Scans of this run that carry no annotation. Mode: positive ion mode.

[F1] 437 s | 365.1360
{"data": [[98.9875,74],[142.1593,71],[154.0258,67],[157.0817,98],[177.0479,85],[192.9511,68],[203.0950,68],[203.1747,68],[293.2713,69],[307.1236,91],[317.0511,67],[347.1794,67],[363.3069,75],[365.1366,1000]]}

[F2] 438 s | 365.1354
{"data": [[151.1197,41],[163.0854,42],[167.1358,45],[182.1583,44],[184.0763,83],[223.0809,44],[225.1294,55],[231.1099,42],[281.1551,68],[337.1520,46],[347.6992,54],[363.2118,52],[363.2520,57],[365.1358,1000]]}

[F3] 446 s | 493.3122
{"data": [[182.1934,60],[184.0752,79],[237.1468,43],[263.1306,46],[263.2090,63],[281.2465,86],[287.1024,55],[301.1411,136],[331.1677,48],[348.2004,56],[371.8732,61],[463.1925,55],[491.3320,47],[493.3113,1000]]}

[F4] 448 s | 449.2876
{"data": [[136.0888,68],[150.1264,72],[169.0641,71],[177.1682,67],[201.1277,73],[215.1068,70],[217.1561,107],[225.1893,87],[245.1137,71],[336.6777,71],[337.1656,105],[381.1617,70],[447.1458,85],[449.2886,1000]]}

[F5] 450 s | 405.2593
{"data": [[130.0848,90],[201.0402,83],[203.1442,81],[235.1729,108],[273.0708,88],[275.2521,81],[299.1616,93],[333.1363,97],[372.2182,84],[375.1169,83],[383.2711,164],[384.7694,94],[385.2199,91],[405.2618,1000]]}

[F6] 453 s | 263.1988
{"data": [[107.0848,400],[112.0784,318],[121.0995,390],[122.0989,549],[140.1038,518],[163.1134,349],[175.1146,605],[196.1690,328],[234.1767,323],[234.2217,400],[250.1615,364],[261.1324,410],[261.1828,518],[263.1979,1000]]}

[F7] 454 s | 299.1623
{"data": [[185.1554,20],[209.1497,20],[227.1092,24],[257.1490,36],[257.2442,38],[258.1526,24],[259.1681,23],[270.2777,30],[275.1592,21],[282.2810,41],[287.7562,21],[297.1840,23],[297.2383,20],[299.1626,1000]]}

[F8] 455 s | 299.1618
{"data": [[123.0749,39],[138.8189,35],[209.0706,33],[222.1076,34],[239.1641,37],[255.1573,37],[257.1516,38],[257.2468,46],[281.0475,30],[282.2787,51],[284.1674,33],[297.2018,29],[297.2282,42],[299.1619,1000]]}

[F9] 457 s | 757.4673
{"data": [[184.0743,196],[224.0622,70],[361.2332,140],[365.1341,49],[421.2266,49],[448.2753,58],[489.1412,81],[499.2952,68],[597.8362,68],[624.8008,69],[705.1330,74],[753.5209,46],[757.4688,1000]]}

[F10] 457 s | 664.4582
{"data": [[121.0654,87],[133.0871,69],[147.0814,82],[233.1874,98],[264.2465,96],[301.1466,90],[365.1341,127],[386.2715,69],[387.2502,104],[466.3344,91],[535.3188,125],[628.4451,98],[647.4254,184],[664.4606,1000]]}

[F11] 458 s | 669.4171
{"data": [[167.0948,15],[184.0688,14],[259.2115,15],[274.1557,14],[285.2115,14],[337.1075,16],[347.1721,14],[365.1383,14],[413.2627,20],[414.2360,20],[543.4224,15],[665.4788,29],[666.4747,19],[669.4178,1000]]}

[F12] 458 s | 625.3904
{"data": [[130.8412,12],[184.0718,14],[199.0975,19],[271.1581,14],[301.1507,18],[335.1263,13],[361.2305,32],[366.2408,16],[375.2068,12],[456.4371,11],[465.7726,12],[513.2730,16],[563.3869,11],[625.3923,1000]]}

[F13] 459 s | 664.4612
{"data": [[79.9470,121],[147.0838,104],[233.1882,236],[251.1915,100],[265.1773,89],[277.2077,127],[337.1085,168],[409.1676,104],[550.2822,102],[598.8051,104],[647.4319,184],[648.4510,205],[662.3912,152],[664.4644,1000]]}

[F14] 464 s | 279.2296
{"data": [[119.0837,33],[121.0269,55],[149.0234,1000],[150.0275,124],[161.0967,44],[177.1637,40],[221.1167,67],[235.1738,56],[277.1782,76],[277.2131,59],[277.2542,84],[279.2275,128]]}

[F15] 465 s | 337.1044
{"data": [[121.0682,59],[123.1198,67],[135.1162,90],[153.8978,81],[180.9635,78],[184.8528,96],[292.2457,52],[299.1650,107],[319.1429,53],[319.2389,60],[335.1286,264],[335.1795,220],[335.2512,63],[337.1052,1000]]}

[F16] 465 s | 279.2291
{"data": [[149.0241,1000],[150.0270,115],[167.0354,33],[168.0323,37],[205.0833,36],[224.2000,31],[263.2368,57],[277.2128,62],[277.2548,48],[279.2298,108]]}

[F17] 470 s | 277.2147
{"data": [[97.9357,39],[117.0694,35],[121.0296,65],[121.1039,47],[136.0887,45],[149.0236,1000],[150.0253,94],[167.0324,46],[205.0866,63],[234.9504,39],[275.1699,78],[275.1905,48],[275.2385,41],[277.2152,107]]}

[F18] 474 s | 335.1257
{"data": [[91.0558,28],[133.0984,35],[150.0643,27],[179.1409,27],[215.8423,32],[293.1685,24],[295.2229,26],[301.2061,30],[315.2426,27],[332.3380,38],[333.1644,237],[333.3357,31],[335.1263,1000]]}

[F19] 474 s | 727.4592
{"data": [[184.0717,124],[333.1729,52],[335.1225,87],[340.2906,67],[408.2908,76],[413.1382,57],[413.2688,86],[415.2124,65],[416.2440,47],[570.0696,75],[584.5176,57],[723.4868,53],[724.5333,62],[727.4604,1000]]}

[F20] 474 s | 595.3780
{"data": [[209.1916,119],[283.2242,245],[301.1380,156],[302.1454,90],[315.1983,100],[319.2210,98],[329.2598,84],[335.1258,295],[336.1267,92],[337.0998,107],[575.4260,83],[592.4119,124],[593.3611,119],[595.3812,1000]]}

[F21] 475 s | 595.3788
{"data": [[184.0799,73],[283.2231,53],[301.1419,271],[302.1430,64],[317.2075,62],[317.2434,122],[319.1622,61],[319.2291,61],[321.2383,54],[335.1301,87],[341.2032,48],[483.0732,48],[592.4242,70],[595.3811,1000]]}

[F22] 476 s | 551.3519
{"data": [[225.0997,74],[232.1482,72],[271.1530,96],[273.1797,100],[275.1959,83],[277.2145,87],[301.1406,631],[302.1453,94],[315.1490,97],[341.1775,73],[361.7187,72],[548.5667,81],[549.1351,74],[551.3548,1000]]}

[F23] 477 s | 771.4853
{"data": [[184.0738,47],[416.8347,65],[473.2256,63],[477.3507,44],[508.3800,66],[771.4823,1000]]}

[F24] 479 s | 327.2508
{"data": [[123.1177,90],[143.0825,90],[193.9969,85],[206.0882,100],[226.1094,88],[246.0843,87],[272.0431,88],[277.8106,87],[285.2789,111],[307.2284,101],[307.2674,191],[309.2789,100],[325.1425,111],[327.2511,1000]]}

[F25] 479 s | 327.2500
{"data": [[125.0688,71],[165.1641,73],[171.1781,87],[179.1857,72],[207.0513,74],[265.1041,73],[285.2720,88],[294.2701,76],[304.1534,77],[307.2281,90],[307.2741,104],[310.3116,61],[318.2990,71],[327.2491,1000]]}

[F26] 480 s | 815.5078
{"data": [[184.0725,160],[196.0688,79],[449.2550,72],[657.6205,62],[811.5528,78],[815.5059,1000]]}

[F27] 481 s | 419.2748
{"data": [[113.0991,65],[139.1137,49],[195.1716,46],[209.1907,764],[210.1939,155],[211.1696,51],[227.1979,57],[325.1305,82],[327.1721,46],[403.2812,53],[417.2445,59],[419.2757,1000]]}

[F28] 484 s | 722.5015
{"data": [[184.0715,122],[247.2061,185],[265.1691,138],[303.1798,112],[333.1801,112],[337.1009,175],[375.2653,130],[389.2847,116],[405.1868,116],[417.3133,94],[439.1982,102],[468.3172,112],[705.4858,270],[722.5081,1000]]}

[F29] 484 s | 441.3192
{"data": [[133.0848,69],[165.0931,58],[231.1735,1000],[232.1784,159],[233.1482,68],[235.2053,107],[247.2080,59],[274.1763,59],[286.2235,58],[291.2371,56],[315.1770,239],[316.1852,64],[329.7367,62],[372.1494,57]]}

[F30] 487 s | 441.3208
{"data": [[177.1128,64],[209.1911,102],[231.1723,1000],[232.1765,158],[235.1698,50],[240.2018,44],[249.1828,81],[250.1779,41],[315.1791,147],[316.1870,41],[336.7036,34],[432.2794,34],[439.2139,44],[441.3210,47]]}

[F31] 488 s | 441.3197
{"data": [[165.0905,51],[231.1720,1000],[232.1754,240],[233.1820,34],[235.1724,35],[235.2069,65],[245.1860,34],[249.1842,156],[250.1854,33],[315.1777,103],[347.2548,31],[441.3223,32]]}

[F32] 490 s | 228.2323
{"data": [[119.0836,65],[125.1045,68],[130.0191,66],[149.0586,78],[186.9677,67],[209.1538,53],[209.1900,86],[210.1855,68],[226.1915,121],[228.2325,1000]]}

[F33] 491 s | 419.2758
{"data": [[171.0661,31],[199.0998,15],[209.1906,317],[210.1933,57],[223.2088,22],[242.2063,18],[292.6998,14],[293.1356,23],[319.2261,15],[333.1650,22],[361.7227,14],[390.3253,14],[417.2758,17],[419.2773,1000]]}

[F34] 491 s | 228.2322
{"data": [[125.1357,44],[151.0358,66],[171.1189,27],[172.1706,47],[173.0889,45],[193.1974,27],[209.1532,33],[228.2324,1000]]}

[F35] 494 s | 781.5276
{"data": [[95.0845,64],[168.0715,66],[184.0733,229],[185.0717,159],[213.0874,91],[495.2331,52],[502.2934,52],[586.2958,91],[777.5668,104],[778.5355,54],[779.6130,60],[781.5269,1000]]}

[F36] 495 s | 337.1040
{"data": [[91.0484,44],[149.0258,44],[151.0743,51],[162.1345,46],[165.1339,46],[197.0894,48],[221.1578,42],[289.2664,55],[292.2457,48],[319.2687,55],[334.3128,45],[335.1232,75],[335.1810,81],[337.1056,1000]]}

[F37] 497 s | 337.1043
{"data": [[163.1483,41],[185.1160,59],[212.1477,60],[223.2055,56],[243.1666,56],[243.2162,65],[281.2443,47],[319.1703,49],[321.2784,100],[335.1156,45],[335.1825,95],[335.2214,120],[335.2619,86],[337.1044,1000]]}

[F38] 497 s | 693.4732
{"data": [[183.1395,62],[184.0747,84],[253.7461,68],[296.0573,62],[311.2465,47],[356.3166,49],[361.1970,65],[368.1127,67],[385.2498,47],[405.2120,58],[409.2562,62],[411.2449,46],[504.6088,67],[693.4742,1000]]}

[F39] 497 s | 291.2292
{"data": [[122.1009,162],[124.0589,172],[126.0927,230],[140.0121,172],[193.1557,175],[207.1430,212],[231.1831,201],[232.1786,167],[233.1523,219],[257.2142,292],[277.2705,188],[289.2111,371],[289.2539,198],[291.2292,1000]]}

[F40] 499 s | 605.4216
{"data": [[140.0355,43],[292.2335,54],[298.2547,51],[303.2341,54],[305.2400,51],[311.2610,46],[321.2471,45],[323.2560,54],[331.2350,41],[333.1676,136],[337.0969,49],[421.3578,45],[603.3468,48],[605.4234,1000]]}

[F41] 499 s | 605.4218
{"data": [[150.0677,62],[165.0851,40],[192.9317,42],[283.2558,48],[297.2421,72],[311.2520,57],[323.2177,41],[323.2600,86],[325.2074,45],[333.1643,52],[337.1045,75],[338.2409,47],[585.4424,59],[605.4211,1000]]}

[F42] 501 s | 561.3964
{"data": [[181.0166,49],[183.1394,72],[297.2375,143],[298.2523,55],[311.2544,55],[323.2493,51],[333.1651,61],[337.1104,49],[357.2072,52],[397.2551,46],[432.7088,45],[541.4043,47],[543.3857,80],[561.3966,1000]]}

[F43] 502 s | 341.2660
{"data": [[106.9929,44],[153.1309,34],[163.0743,78],[181.0568,39],[211.1378,38],[251.1708,28],[293.1736,32],[310.6880,36],[321.2781,94],[329.2021,40],[339.1117,39],[339.2005,104],[339.2929,47],[341.2675,1000]]}

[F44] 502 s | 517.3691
{"data": [[223.2037,76],[283.2064,38],[292.2639,71],[293.1680,43],[293.2082,55],[293.2438,70],[294.2727,50],[295.2173,71],[297.2398,894],[298.2426,128],[299.2459,39],[314.7466,41],[331.7148,41],[517.3713,1000]]}

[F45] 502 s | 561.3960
{"data": [[223.2063,116],[247.1022,77],[279.2394,74],[281.1952,88],[287.2909,75],[297.2415,125],[323.2913,74],[337.1041,450],[338.1107,115],[339.1672,111],[340.1728,117],[341.2324,93],[362.2710,78],[561.3964,1000]]}

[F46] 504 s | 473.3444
{"data": [[223.2067,134],[245.1855,199],[246.1951,92],[249.1782,210],[250.1857,70],[251.1981,74],[253.1572,68],[253.2110,189],[263.2021,66],[269.1899,64],[285.2738,64],[362.2799,103],[370.2855,73],[473.3433,1000]]}

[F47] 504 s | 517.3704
{"data": [[223.2053,143],[230.8347,55],[239.1113,57],[245.1882,69],[259.7302,55],[292.2612,166],[293.1762,78],[293.2458,237],[294.2762,139],[297.2406,1000],[298.2423,163],[309.2763,59],[512.3351,77],[517.3705,398]]}

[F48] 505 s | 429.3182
{"data": [[125.0998,40],[205.1273,45],[207.1759,49],[209.1520,71],[209.1905,213],[211.1260,43],[219.0505,40],[223.2055,256],[224.2099,84],[319.2609,42],[321.2255,40],[411.2075,33],[427.2853,40],[429.3192,1000]]}

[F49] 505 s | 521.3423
{"data": [[104.1068,222],[184.0752,128],[223.2021,338],[224.2119,122],[235.2093,124],[239.1989,116],[297.2405,1000],[298.2422,341],[299.1576,131],[301.1412,333],[301.1776,265],[301.2133,104],[302.1431,153],[521.3455,934]]}

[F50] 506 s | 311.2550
{"data": [[125.0589,65],[181.1215,133],[191.1081,106],[205.0811,65],[209.1181,205],[221.1866,67],[237.1140,302],[255.1212,120],[290.2184,92],[291.2625,82],[309.1241,82],[309.2394,144],[309.2751,258],[311.2561,1000]]}

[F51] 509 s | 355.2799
{"data": [[109.1027,73],[133.1008,96],[136.1118,94],[155.1081,97],[182.1188,187],[183.1129,71],[242.1380,74],[317.2852,116],[331.3016,117],[338.3335,124],[353.1729,73],[353.2537,98],[353.3158,96],[355.2815,1000]]}

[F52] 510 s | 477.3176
{"data": [[52.9998,58],[95.0871,84],[137.1334,79],[157.0514,50],[183.1368,220],[223.2072,96],[237.1811,57],[239.2006,1000],[240.2067,244],[249.1838,61],[250.2091,49],[319.7484,51],[475.3238,59],[477.3151,223]]}

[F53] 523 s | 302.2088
{"data": [[119.0833,95],[121.0971,46],[183.1182,72],[212.2368,95],[236.2268,54],[241.2192,43],[245.1848,45],[251.2309,55],[259.2055,60],[261.1813,95],[277.2112,65],[283.2000,45],[300.2546,50],[302.2099,1000]]}

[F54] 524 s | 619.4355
{"data": [[311.2545,297],[312.2626,90],[321.2387,53],[323.2453,51],[331.2219,89],[333.1702,195],[335.1888,56],[337.1019,180],[338.1107,119],[344.3537,102],[355.2826,146],[400.2562,85],[505.1681,80],[619.4380,1000]]}

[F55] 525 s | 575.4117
{"data": [[116.0496,51],[139.1780,46],[289.2827,45],[303.1245,47],[311.2554,381],[312.2599,69],[315.2234,58],[331.8021,46],[337.1050,87],[409.2725,51],[438.3165,44],[473.2885,63],[573.3314,56],[575.4125,1000]]}

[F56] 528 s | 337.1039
{"data": [[149.1411,90],[195.1269,94],[223.1585,97],[249.1450,115],[293.1676,103],[316.2022,103],[317.2824,103],[319.3006,124],[320.2921,295],[321.2778,90],[335.1816,97],[335.2627,102],[335.2946,206],[337.1039,1000]]}

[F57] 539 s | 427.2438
{"data": [[109.1036,96],[136.1142,101],[167.1056,54],[189.0188,121],[193.0838,99],[197.2299,62],[209.0130,50],[219.0961,49],[237.2230,69],[249.1668,71],[375.7874,84],[408.3047,82],[409.3603,54],[427.2442,1000]]}

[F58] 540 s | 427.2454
{"data": [[98.9935,45],[121.1039,45],[147.0837,45],[149.1021,50],[167.1050,158],[171.0044,64],[184.0755,45],[189.0154,61],[215.1358,48],[315.1198,110],[316.1289,64],[417.3096,45],[425.2103,45],[427.2469,1000]]}

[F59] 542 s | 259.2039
{"data": [[96.0866,70],[135.1152,83],[145.1017,102],[147.1209,68],[161.0972,106],[170.0591,79],[177.1629,70],[179.1415,73],[191.1363,67],[256.2664,185],[257.1183,71],[257.1879,95],[257.2657,162],[259.2040,1000]]}

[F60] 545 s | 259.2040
{"data": [[101.9097,65],[105.8910,70],[119.0900,117],[123.1170,64],[147.0896,103],[149.0949,82],[159.1196,90],[177.1504,63],[188.1497,84],[228.1505,84],[256.2612,85],[257.1861,79],[257.2672,614],[259.2032,1000]]}

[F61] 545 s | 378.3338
{"data": [[129.0524,81],[159.1123,75],[274.2090,75],[275.2012,79],[281.2453,88],[319.2559,88],[355.1603,81],[356.1523,63],[359.2415,106],[361.2989,93],[364.3560,92],[366.7820,81],[368.2735,75],[378.3335,1000]]}

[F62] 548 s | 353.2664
{"data": [[135.1219,131],[137.1276,80],[163.1494,82],[182.0522,113],[233.2309,122],[237.2155,99],[313.2904,126],[321.3170,251],[331.3075,298],[332.3022,96],[338.3423,1000],[339.3439,91],[351.3379,138],[353.2679,876]]}

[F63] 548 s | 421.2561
{"data": [[143.1116,60],[149.0244,43],[153.0531,89],[171.1356,47],[184.0704,81],[209.0764,69],[249.1069,59],[260.2358,46],[355.3316,57],[402.2888,77],[418.7854,60],[419.1581,45],[421.2559,1000]]}

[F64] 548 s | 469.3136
{"data": [[205.1382,50],[231.1747,60],[237.2215,336],[238.2286,43],[259.2039,89],[260.2059,62],[273.1099,46],[281.2149,47],[337.2212,56],[342.7658,46],[413.8105,47],[425.2979,49],[467.3006,60],[469.3128,1000]]}

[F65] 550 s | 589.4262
{"data": [[204.1599,70],[251.2327,70],[311.2555,146],[319.2261,71],[333.1656,118],[333.1965,84],[336.2964,81],[337.1003,190],[337.2771,98],[337.3065,161],[338.2687,71],[354.2693,128],[411.3552,76],[589.4277,1000]]}

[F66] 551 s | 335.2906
{"data": [[171.1424,99],[187.1499,84],[201.0487,87],[207.2117,92],[211.8350,95],[294.1918,89],[295.1674,105],[315.2444,108],[315.2824,135],[319.2967,106],[333.1671,1000],[333.2404,401],[333.2794,204],[335.2881,254]]}

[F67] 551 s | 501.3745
{"data": [[123.1215,55],[142.0385,60],[155.0718,53],[179.0724,70],[237.2228,74],[251.0824,71],[251.2377,1000],[252.2388,265],[263.2356,153],[297.1250,104],[310.2060,65],[451.8134,59],[461.3048,58],[501.3744,327]]}

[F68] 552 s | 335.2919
{"data": [[103.0270,66],[179.1385,71],[249.2219,92],[274.2209,66],[275.2241,65],[293.1761,67],[299.2342,73],[316.2654,66],[319.2929,91],[321.3127,93],[332.1620,65],[333.1679,1000],[333.2422,362],[335.2919,265]]}

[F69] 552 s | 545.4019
{"data": [[164.0366,93],[263.2361,176],[267.2294,108],[273.2219,241],[295.1678,153],[295.2226,108],[297.2451,119],[301.1486,116],[418.7733,160],[433.1928,134],[543.2751,119],[543.3329,113],[543.7975,93],[545.3991,1000]]}

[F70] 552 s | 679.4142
{"data": [[168.0756,44],[184.0728,134],[203.0698,43],[265.1266,44],[269.1425,45],[333.1661,94],[358.1640,50],[365.1333,64],[367.2314,51],[427.2467,50],[429.2534,44],[546.3210,46],[643.3854,60],[679.4152,1000]]}

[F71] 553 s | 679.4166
{"data": [[163.1159,25],[184.0749,52],[219.1746,20],[302.1871,19],[323.1840,19],[333.1672,33],[337.1089,33],[366.2285,27],[367.2609,19],[401.2368,31],[547.3141,34],[676.4421,33],[677.3894,31],[679.4166,1000]]}

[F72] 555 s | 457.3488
{"data": [[184.0757,37],[209.1905,90],[210.1569,38],[223.1711,36],[245.1839,37],[251.2360,106],[273.1858,48],[346.1954,54],[413.2670,34],[439.3188,32],[457.3500,1000]]}

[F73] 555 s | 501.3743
{"data": [[125.0958,55],[195.1766,39],[245.1896,41],[249.2226,72],[251.2379,1000],[252.1802,34],[252.2391,208],[253.2441,41],[266.2501,32],[267.2287,39],[359.2642,32],[361.2723,41],[384.7577,34],[501.3788,363]]}

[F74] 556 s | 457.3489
{"data": [[109.0663,59],[163.1516,67],[190.1602,62],[209.1553,58],[209.1905,203],[211.1748,58],[223.2079,58],[251.2390,400],[252.1836,58],[252.2422,59],[291.2249,59],[407.1990,61],[446.3179,62],[457.3500,1000]]}

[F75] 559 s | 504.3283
{"data": [[97.1049,75],[125.0944,112],[173.0755,77],[181.1612,100],[183.1365,79],[236.1258,100],[251.2366,984],[252.2413,721],[253.2454,148],[265.1826,69],[311.0490,76],[332.1786,84],[502.3155,163],[504.3288,1000]]}

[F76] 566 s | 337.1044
{"data": [[138.0959,78],[149.0268,120],[181.1128,79],[191.0364,70],[221.0360,80],[263.2130,82],[293.1716,141],[303.2486,80],[319.2964,98],[321.2755,137],[335.1830,115],[335.2229,133],[335.2613,149],[337.1046,1000]]}

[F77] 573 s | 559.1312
{"data": [[224.0645,107],[225.0400,97],[301.0485,53],[311.2583,53],[333.1682,54],[357.0620,113],[371.1027,98],[373.1019,139],[380.3158,82],[398.3673,56],[407.7650,81],[441.2902,78],[557.3862,78],[559.1304,1000]]}

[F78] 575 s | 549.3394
{"data": [[160.1074,77],[235.1314,59],[261.1540,72],[273.2293,80],[286.2235,76],[299.0606,106],[325.1057,78],[371.0999,124],[378.1991,61],[489.3106,90],[489.4016,78],[546.3711,137],[547.4062,66],[549.3385,1000]]}

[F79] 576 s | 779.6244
{"data": [[150.0674,60],[168.0788,108],[184.0740,1000],[185.0741,72],[273.1169,36],[361.2855,38],[398.3978,36],[431.3078,51],[463.2845,45],[591.5329,85],[776.5142,39],[776.5747,36],[777.6426,69],[779.6272,151]]}

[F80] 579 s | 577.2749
{"data": [[191.1871,56],[203.0692,69],[213.0784,58],[232.1210,57],[267.2336,61],[337.1061,56],[373.2061,63],[447.1329,77],[519.3274,67],[521.2130,121],[558.6691,58],[559.3227,58],[575.3707,90],[577.2754,1000]]}

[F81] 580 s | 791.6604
{"data": [[168.0811,120],[184.0739,1000],[185.0774,54],[463.3045,33],[791.6641,60]]}

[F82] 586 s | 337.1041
{"data": [[184.0747,74],[192.1756,76],[279.2703,57],[293.1766,54],[335.1868,164],[335.2610,54],[337.1026,1000]]}

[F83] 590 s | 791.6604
{"data": [[124.9994,95],[157.1120,35],[168.0784,137],[169.0831,34],[184.0746,1000],[185.0776,76],[186.0807,33],[791.6620,105]]}

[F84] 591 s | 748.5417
{"data": [[124.9963,96],[129.1069,72],[168.0811,97],[184.0745,1000],[185.0740,152],[338.1184,84],[339.2900,100],[494.2627,75],[563.5391,186],[564.5509,201],[647.9858,76],[745.5829,112],[746.4133,80],[746.6058,94]]}

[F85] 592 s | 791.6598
{"data": [[146.9866,45],[168.0786,228],[184.0749,1000],[185.0768,115],[186.0783,49],[435.2172,96],[510.8517,32],[789.5914,34],[791.6642,105]]}

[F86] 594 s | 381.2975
{"data": [[123.1185,24],[145.1079,34],[159.1167,33],[184.0719,39],[299.0628,33],[319.1587,35],[337.1855,31],[359.2194,32],[360.3095,25],[362.3075,36],[362.7524,31],[363.3511,32],[379.2270,46],[381.2982,1000]]}

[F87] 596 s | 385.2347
{"data": [[168.0844,66],[174.9805,56],[184.0746,103],[301.1504,59],[338.3489,40],[360.3054,53],[373.2972,54],[383.2832,78],[385.2351,1000]]}

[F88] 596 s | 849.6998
{"data": [[125.0017,157],[168.0757,82],[184.0742,1000],[185.0750,161],[493.3471,95],[539.3489,55],[650.8737,88],[818.5583,59],[841.7310,65],[847.5972,59],[847.7001,97],[849.7078,169]]}

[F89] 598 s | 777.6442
{"data": [[108.0962,38],[124.9964,52],[146.9860,39],[168.0794,150],[184.0734,1000],[185.0757,75],[277.2601,33],[589.5604,34],[591.5548,102],[597.4807,34],[637.5238,35],[774.5892,44],[775.6248,66],[777.6354,122]]}

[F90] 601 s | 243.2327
{"data": [[97.0678,109],[103.0744,84],[125.1311,74],[191.1815,58],[198.1380,82],[218.7921,91],[227.0569,91],[243.2322,1000]]}

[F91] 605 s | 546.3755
{"data": [[161.0583,463],[167.0720,329],[179.0715,166],[185.0793,163],[207.0643,388],[225.0776,304],[325.1063,141],[434.2520,190],[437.2204,156],[489.3067,329],[543.4113,156],[544.3635,143],[544.3804,218],[546.3792,1000]]}

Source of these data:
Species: Tunicata
Instrument: Bruker Maxis qTOF
Preparation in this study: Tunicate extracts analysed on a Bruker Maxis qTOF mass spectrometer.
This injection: material: tunicate extract; method: Bruker Maxis qTOF; setting: South Africa marine collection
Title: South African Tunicate Collection
MassIVE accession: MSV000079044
